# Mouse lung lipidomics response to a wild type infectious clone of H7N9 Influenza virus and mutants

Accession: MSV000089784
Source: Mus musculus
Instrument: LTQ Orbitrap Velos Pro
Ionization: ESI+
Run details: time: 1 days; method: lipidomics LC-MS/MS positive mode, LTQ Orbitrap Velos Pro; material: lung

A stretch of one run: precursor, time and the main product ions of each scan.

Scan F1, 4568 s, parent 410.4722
w (0-15%) | 123.0208; 139.0343; 164.0883; 216.9328; 223.0458; 237.1819; 238.1216; 255.1566; 279.1655; 280.2306; 293.0157; 296.1905; 322.3074; 332.3043; 336.2961; 350.2162; 351.1981; 352.2356; 364.2570; 365.2311; 368.4081; 369.1145; 374.3186; 375.3195; 382.2515; 392.2882; 393.2683
s (50-100%) | 410.4710

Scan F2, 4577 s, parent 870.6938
w (0-15%) | 184.8580; 549.6051; 551.5733; 571.5162; 577.7979; 597.5548; 600.4675; 601.5803; 647.4891; 685.5787; 769.0291; 771.6384; 794.8184; 808.9884; 810.7137; 811.8622; 812.7982; 827.9131; 828.8468; 834.7261; 854.9672
m (15-50%) | 573.5223; 575.6428; 599.6022; 852.2728
s (50-100%) | 184.0175; 852.9419; 853.7805

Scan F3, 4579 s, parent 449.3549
w (0-15%) | 86.1107; 100.0821; 123.0898; 149.0699; 149.9738; 151.1136; 307.1108; 361.4314; 389.1083; 391.3853; 403.2853; 407.3476; 413.4823; 414.3098; 421.4344; 430.3660; 432.2856; 433.0854
m (15-50%) | 99.0733; 143.0766; 289.1354; 308.1833; 309.2087
s (50-100%) | 141.0821; 142.0631; 290.2104; 291.1958; 431.3959

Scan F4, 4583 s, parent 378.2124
w (0-15%) | 97.0785; 99.0626; 101.0300; 109.1193; 115.0255; 123.0621; 141.1200; 155.0969; 156.9524; 177.1686; 183.1912; 243.2285; 247.1347; 248.1902; 279.2902; 290.1857; 319.2985; 320.3280; 332.2735; 333.2964; 335.2817; 336.2480; 342.3705; 343.2318
m (15-50%) | 113.0550; 318.2583; 361.2322
s (50-100%) | 360.2879

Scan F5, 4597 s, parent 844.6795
w (0-15%) | 184.8397; 545.4731; 547.3952; 573.5118; 599.6207; 659.6233; 703.8357; 770.6943; 784.6594; 786.6735; 808.8362; 809.8384
m (15-50%) | 826.7477; 827.6932
s (50-100%) | 183.9818

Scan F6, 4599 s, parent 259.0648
w (0-15%) | 95.0407; 128.9652; 145.1254; 151.1600; 155.0774; 156.9972; 175.2195; 177.1700; 183.0353; 185.1287; 187.0547; 189.0683; 197.0147; 202.2103; 211.2513; 213.1433; 214.2013; 215.2176; 217.8292; 223.1020; 227.2533; 259.0620
m (15-50%) | 199.1599; 203.1920; 217.0648; 231.2812; 242.1409
s (50-100%) | 241.2150

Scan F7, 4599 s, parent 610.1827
w (0-15%) | 100.1123; 167.0558; 239.0950; 266.9995; 281.0516; 283.2632; 344.9757; 400.9851; 415.0370; 418.9954
m (15-50%) | 149.0450; 221.0845; 285.0099; 299.0618
s (50-100%) | 355.0701

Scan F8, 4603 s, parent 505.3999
w (0-15%) | 191.2065; 251.2325; 259.1841; 267.1902; 280.2875; 282.1452; 283.1274; 293.1528; 332.2176; 335.2660; 337.2874; 343.0096; 347.2121; 389.2517; 417.3310; 429.3446; 431.4079; 447.3435; 459.3764; 460.2361; 469.3921; 470.2997; 476.4022; 489.1812; 497.0486
m (15-50%) | 445.3304; 488.4427
s (50-100%) | 487.4828

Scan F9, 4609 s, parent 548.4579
w (0-15%) | 181.1215; 195.1037; 199.0576; 293.2039; 305.2645; 380.2183; 404.3120; 417.3896; 418.2787; 460.4803; 472.4962; 474.3613; 475.4795; 489.5750; 490.4171; 491.3710; 493.3216; 502.6680; 505.4926; 512.4319; 513.3272; 529.5033
m (15-50%) | 306.2055; 448.3562; 488.3545; 531.3531
s (50-100%) | 449.3454; 530.4794

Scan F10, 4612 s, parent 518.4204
w (0-15%) | 169.0354; 263.2745; 267.1954; 332.3559; 383.3274; 387.4071; 388.2952; 392.4224; 401.2639; 418.4947; 441.3215; 442.2896; 455.2875; 456.3764; 457.3951; 459.4237; 461.4204; 472.4598; 476.5255; 484.3620
m (15-50%) | 458.3745; 460.3471; 483.3304; 499.7762
s (50-100%) | 419.3009; 473.4030; 500.4857; 501.3355

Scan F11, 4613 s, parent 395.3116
w (0-15%) | 95.1267; 109.1485; 111.0765; 123.0775; 125.0179; 137.1619; 151.1438; 165.1315; 179.1872; 191.1397; 193.1718; 207.1467; 221.2114; 265.2774; 277.2849; 279.3358; 281.2021; 295.1347; 296.2618; 307.2023; 321.3558; 333.2902; 337.2242; 349.3570
m (15-50%) | 335.2803; 359.2861; 378.3640
s (50-100%) | 377.2919

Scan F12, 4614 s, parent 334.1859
w (0-15%) | 99.1349; 111.0214; 131.0026; 135.0052; 139.1620; 155.1329; 179.0846; 181.0672; 183.1489; 260.2264; 267.2066; 271.1057; 276.1258
m (15-50%) | 97.1140; 101.0947; 109.0920; 113.0324; 115.0773; 123.0725; 141.0879; 149.0903; 167.0637; 169.0557; 171.0506; 274.1892; 299.0381
s (50-100%) | 316.1215; 317.1013

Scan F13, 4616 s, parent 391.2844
w (0-15%) | 71.1021; 279.9288; 373.2390; 374.3524
m (15-50%) | 113.0649; 166.9494; 261.0936
s (50-100%) | 148.9612; 279.0865

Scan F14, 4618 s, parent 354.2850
w (0-15%) | 336.3911
m (15-50%) | 337.2091
s (50-100%) | 103.0238; 175.0736

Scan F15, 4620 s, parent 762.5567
w (0-15%) | 185.0772; 495.2666; 551.3289; 607.3917; 663.4529
s (50-100%) | 100.1124; 184.0735

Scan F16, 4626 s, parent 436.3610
w (0-15%) | 99.0815; 322.9315; 324.1075; 324.9520; 337.3149; 376.2567; 377.2495; 378.2254; 390.4516; 400.3591; 401.3126; 419.3630
m (15-50%) | 418.3261
s (50-100%) | 100.0777; 391.2587

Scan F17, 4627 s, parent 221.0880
w (0-15%) | 90.9525; 102.9526; 104.9682; 116.9682; 132.9994; 136.9944
m (15-50%) | 179.0413
s (50-100%) | 118.9838; 161.0307; 221.0880

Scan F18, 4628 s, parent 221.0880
w (0-15%) | 93.0849; 107.0832; 109.9971; 111.1141; 119.0935; 121.0886; 123.1393; 133.0531; 139.1559; 145.0555; 151.1904; 159.0802; 162.0497; 163.1484; 173.1132; 175.0664; 177.1498; 178.1500; 179.8839; 183.0175; 185.2311; 193.1751; 204.1314
m (15-50%) | 161.0624; 165.1545; 179.0960
s (50-100%) | 203.0947

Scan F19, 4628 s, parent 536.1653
w (0-15%) | 100.1123; 147.0656; 167.0554; 221.0844; 223.0635; 225.0427; 239.0951; 320.9189; 326.9657; 341.0180; 355.0703; 358.8462; 417.8572; 476.8704; 503.1082
m (15-50%) | 344.9765; 359.0286; 415.0366
s (50-100%) | 149.0449; 281.0513; 299.0619

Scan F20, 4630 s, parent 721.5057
w (0-15%) | 100.1121; 129.8533; 154.9783; 185.0778; 187.2080; 206.8101; 244.7640; 265.0593; 296.8941; 384.0094; 621.4418
s (50-100%) | 184.0733

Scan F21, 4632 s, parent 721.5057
w (0-15%) | 185.0909; 329.1917; 336.3496; 399.1081; 419.1437; 457.4065; 465.4782; 475.4184; 477.4046; 517.5062; 533.3088; 551.5345; 563.5901; 604.6156; 623.4778; 633.5349; 645.4747; 647.5455; 659.6436; 665.5343; 676.7822
m (15-50%) | 184.0360; 591.3336; 663.5471; 702.9327; 704.6339
s (50-100%) | 661.5438; 703.6365

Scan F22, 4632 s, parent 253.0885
w (0-15%) | 95.0858; 100.1122; 107.0860; 109.1013; 116.9681; 121.1013; 123.0804; 123.1169; 126.9372; 149.1324; 150.9733; 177.1277; 195.0363; 195.1008; 211.0309; 211.1534; 217.1582; 235.1442; 235.1647; 235.1845
m (15-50%) | 132.9630
s (50-100%) | 108.9266; 168.9841

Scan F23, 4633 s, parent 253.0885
w (0-15%) | 100.1381; 123.1521; 151.0594; 169.0296; 175.1838; 197.1456; 207.1261; 217.1241; 236.0880
m (15-50%) | 193.0310; 195.0016
s (50-100%) | 210.9185; 235.1114

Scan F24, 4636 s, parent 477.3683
w (0-15%) | 123.0636; 137.0493; 151.1021; 177.1686; 207.1725; 255.0604; 269.2214; 291.2112; 293.2737; 305.2095; 347.2435; 387.3981; 389.4258; 401.2085; 403.2460; 405.3058; 415.4345; 417.3950; 420.3971; 421.3119; 431.3737; 432.4504; 435.2524; 441.3958; 449.4713
m (15-50%) | 419.3951; 460.2934
s (50-100%) | 459.3951

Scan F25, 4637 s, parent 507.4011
w (0-15%) | 137.1517; 193.1673; 304.2449; 393.3687; 408.2776; 419.3869; 431.3771; 433.3297; 447.3124; 448.3657; 449.3438; 449.9656; 463.2694; 465.4283; 471.5260; 472.3745; 488.7933; 490.4971; 498.9524
m (15-50%) | 461.4788
s (50-100%) | 462.3956; 489.4834

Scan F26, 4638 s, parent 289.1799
w (0-15%) | 88.1208; 89.0378; 111.0854; 123.1393; 135.1004; 161.1137; 173.2185; 177.1070; 190.1057; 192.1568; 216.9520; 219.2681; 225.2112; 226.2589; 227.2466; 231.2004; 242.0415; 243.2753; 247.2140; 253.2120; 254.2152; 261.3114; 270.3061
m (15-50%) | 107.1027; 229.0804; 230.0029; 272.2145
s (50-100%) | 271.2152

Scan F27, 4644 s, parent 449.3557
w (0-15%) | 100.1305; 148.9613; 149.9565; 151.0859; 277.2073; 307.2474; 335.2153; 337.2788; 361.3646; 389.4030; 391.2725; 403.4464; 404.4745; 413.3936; 430.4139; 432.2814; 433.0999
m (15-50%) | 85.0935; 99.0717; 143.1237; 289.2086; 308.1859; 309.1634
s (50-100%) | 141.0620; 142.1007; 290.1501; 291.1024; 431.3493

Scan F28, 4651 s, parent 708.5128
w (0-15%) | 100.1122; 133.0868; 184.0730; 185.0760; 277.2169; 439.2003; 663.4551
s (50-100%) | 495.2657; 551.3277; 607.3909

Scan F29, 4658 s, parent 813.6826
w (0-15%) | 627.9238; 628.6438; 753.6846; 754.7131; 796.4840
m (15-50%) | 795.6536
s (50-100%) | 183.9607

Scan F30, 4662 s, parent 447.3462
w (0-15%) | 99.0826; 148.9907; 289.7163
m (15-50%) | 85.1044; 307.1635
s (50-100%) | 141.0630; 289.0294

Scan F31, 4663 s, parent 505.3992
w (0-15%) | 123.1369; 195.1934; 263.1767; 281.0317; 282.0659; 283.1142; 285.1188; 342.1982; 343.2841; 357.2285; 391.3391; 393.4561; 430.3642; 443.3190; 446.2516; 448.4622; 449.4784; 454.9957; 461.5063; 463.5305; 467.4573; 469.5701; 489.0226
m (15-50%) | 445.4690; 447.0190; 488.4116; 496.6732
s (50-100%) | 487.5188

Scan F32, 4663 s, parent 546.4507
w (0-15%) | 445.8521; 488.4966; 511.3914; 528.3663
m (15-50%) | 529.4931
s (50-100%) | 447.3383

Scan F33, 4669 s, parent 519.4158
w (0-15%) | 123.0199; 151.1263; 193.0987; 281.0490; 291.2264; 295.2750; 327.2338; 387.1364; 407.2492; 419.3849; 425.2749; 443.3241; 445.2599; 457.3556; 460.4935; 462.4633; 463.4451; 473.5030; 474.3134; 483.3561; 484.5705; 500.5686; 503.2365
m (15-50%) | 420.3535; 459.3093; 461.3736; 502.4411
s (50-100%) | 501.4239

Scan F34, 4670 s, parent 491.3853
w (0-15%) | 123.0465; 193.0757; 279.0097; 291.2972; 295.2560; 301.2144; 333.2677; 349.3779; 361.2749; 379.3485; 389.4398; 391.4488; 392.3256; 403.3749; 415.4076; 417.3063; 429.4067; 431.4080; 433.3024; 436.3587; 446.4542; 450.0993; 455.4193; 456.3781; 483.0525
m (15-50%) | 435.1497; 474.3718
s (50-100%) | 473.4364

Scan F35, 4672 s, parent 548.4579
w (0-15%) | 265.2598; 270.2220; 292.2498; 304.9449; 306.2642; 337.2376; 388.4117; 431.4052; 474.4148; 475.4764; 485.2414; 489.3315; 492.4334; 493.3084; 502.4838; 503.4229; 504.5699; 513.3510; 532.4529
m (15-50%) | 418.1235; 448.3795; 488.4396; 490.3210; 512.3404; 529.6705
s (50-100%) | 449.3125; 530.4613; 531.4565

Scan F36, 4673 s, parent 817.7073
w (0-15%) | 186.0546; 632.6213; 676.8579; 687.5037; 755.5830; 757.7334; 758.8176; 759.6888; 771.9319; 781.9926; 799.0101; 800.7328
m (15-50%) | 184.9540; 799.7740
s (50-100%) | 184.0302

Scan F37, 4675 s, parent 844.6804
w (0-15%) | 184.8916; 547.5876; 573.6085; 784.6469; 786.6816; 808.8961; 809.8257; 826.1661; 827.8357
m (15-50%) | 826.8615
s (50-100%) | 184.0111

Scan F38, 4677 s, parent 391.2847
w (0-15%) | 331.1772; 373.3117; 374.2622
m (15-50%) | 113.0764; 166.9858; 261.0334
s (50-100%) | 148.9745; 279.1122

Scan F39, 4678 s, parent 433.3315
w (0-15%) | 167.1232; 209.0085; 211.0217; 275.6953; 288.3392; 290.1506; 318.9492; 322.0497; 324.0086; 359.2992; 373.1541; 375.3696; 397.1980; 414.7208; 416.3041
m (15-50%) | 85.1170; 99.0593; 148.9661; 293.1384; 307.1904; 322.9337; 415.3680
s (50-100%) | 127.0605; 141.0817; 275.0706; 289.1516; 320.9443

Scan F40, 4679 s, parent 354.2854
w (0-15%) | 336.3677
m (15-50%) | 337.1960
s (50-100%) | 103.0481; 175.0133

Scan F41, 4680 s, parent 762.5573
w (0-15%) | 185.0772; 495.2661; 551.3285; 607.3914; 663.4540
s (50-100%) | 100.1123; 184.0734

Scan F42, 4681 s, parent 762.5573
w (0-15%) | 607.5015; 662.8914; 664.6516; 743.8079; 744.7354; 745.8339
m (15-50%) | 184.0420
s (50-100%) | 663.5383

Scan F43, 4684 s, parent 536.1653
w (0-15%) | 100.1122; 147.0657; 167.0554; 221.0844; 223.0636; 225.0431; 239.0949; 302.9114; 320.9202; 326.9659; 341.0184; 355.0696; 358.8443; 359.0287; 417.8571; 451.8634; 476.8701
m (15-50%) | 344.9763; 415.0369
s (50-100%) | 149.0449; 281.0513; 299.0619

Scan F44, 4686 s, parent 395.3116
w (0-15%) | 95.1305; 109.1411; 111.1258; 125.1495; 137.1690; 151.1720; 179.2003; 193.1423; 233.2272; 235.2050; 269.1863; 279.2419; 289.2155; 296.2695; 321.2781; 333.3115; 336.2917; 337.2616; 338.3493; 339.3670; 349.3940; 350.3472; 351.3258; 353.2946; 359.3481; 378.2575
m (15-50%) | 335.2667
s (50-100%) | 377.2755

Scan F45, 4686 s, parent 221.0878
w (0-15%) | 102.9525; 104.9681; 116.9682; 132.9994; 136.9943; 179.0413
m (15-50%) | 118.9838; 161.0307
s (50-100%) | 221.0880

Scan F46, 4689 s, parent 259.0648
w (0-15%) | 115.0822; 117.1084; 121.0838; 150.8594; 152.1234; 171.1724; 173.1945; 175.0519; 183.0135; 185.0823; 189.1080; 196.9975; 202.9846; 213.1225; 214.2033; 215.1103; 216.0017; 223.1293; 224.0399; 227.1245; 231.2027; 249.7579
m (15-50%) | 199.1685; 201.1434; 217.0840; 230.1898; 242.1140
s (50-100%) | 241.1523

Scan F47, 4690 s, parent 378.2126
w (0-15%) | 99.1088; 111.1010; 113.1140; 115.1299; 123.1416; 137.0965; 141.1231; 151.1037; 195.1642; 222.1330; 248.0919; 260.0444; 261.9851; 279.1774; 290.2392; 315.0553; 319.2794; 320.2648; 321.2136; 333.2138; 336.2770; 342.2539; 343.2292; 359.3222; 362.0338
m (15-50%) | 318.1850
s (50-100%) | 360.3277; 361.2292

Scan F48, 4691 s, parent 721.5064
w (0-15%) | 100.1122; 111.0972; 166.9204; 173.1489; 185.0771; 269.1863; 407.9055; 433.3643; 532.3622; 557.3948; 644.9077; 686.2754
s (50-100%) | 184.0734

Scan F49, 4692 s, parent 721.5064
w (0-15%) | 369.1992; 379.3008; 393.3052; 403.3594; 427.2795; 458.1611; 483.4089; 515.3627; 537.5535; 577.2850; 591.4501; 593.3544; 595.4818; 603.3243; 609.5533; 645.3153; 647.4637; 664.4976; 675.6498; 676.6709; 685.6501; 686.6293
m (15-50%) | 184.0572; 663.2473; 702.8391; 704.6826
s (50-100%) | 661.6025; 703.6224

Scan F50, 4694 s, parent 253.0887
w (0-15%) | 95.0857; 100.1123; 109.1013; 116.9682; 121.1010; 123.0805; 123.1169; 125.0960; 137.0962; 149.1324; 150.9737; 193.1596; 195.0358; 195.1011; 211.1535; 217.1586; 235.1463; 235.1669
m (15-50%) | 126.9372; 132.9629; 211.0310
s (50-100%) | 108.9266; 168.9841

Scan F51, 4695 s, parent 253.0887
w (0-15%) | 113.0745; 123.0978; 135.1543; 141.1881; 151.1335; 153.1461; 165.1712; 168.9622; 177.1693; 189.1686; 197.1490; 207.1684; 209.1693; 210.1479; 217.1372; 236.1678
m (15-50%) | 193.0489; 195.0536
s (50-100%) | 211.0151; 235.1251
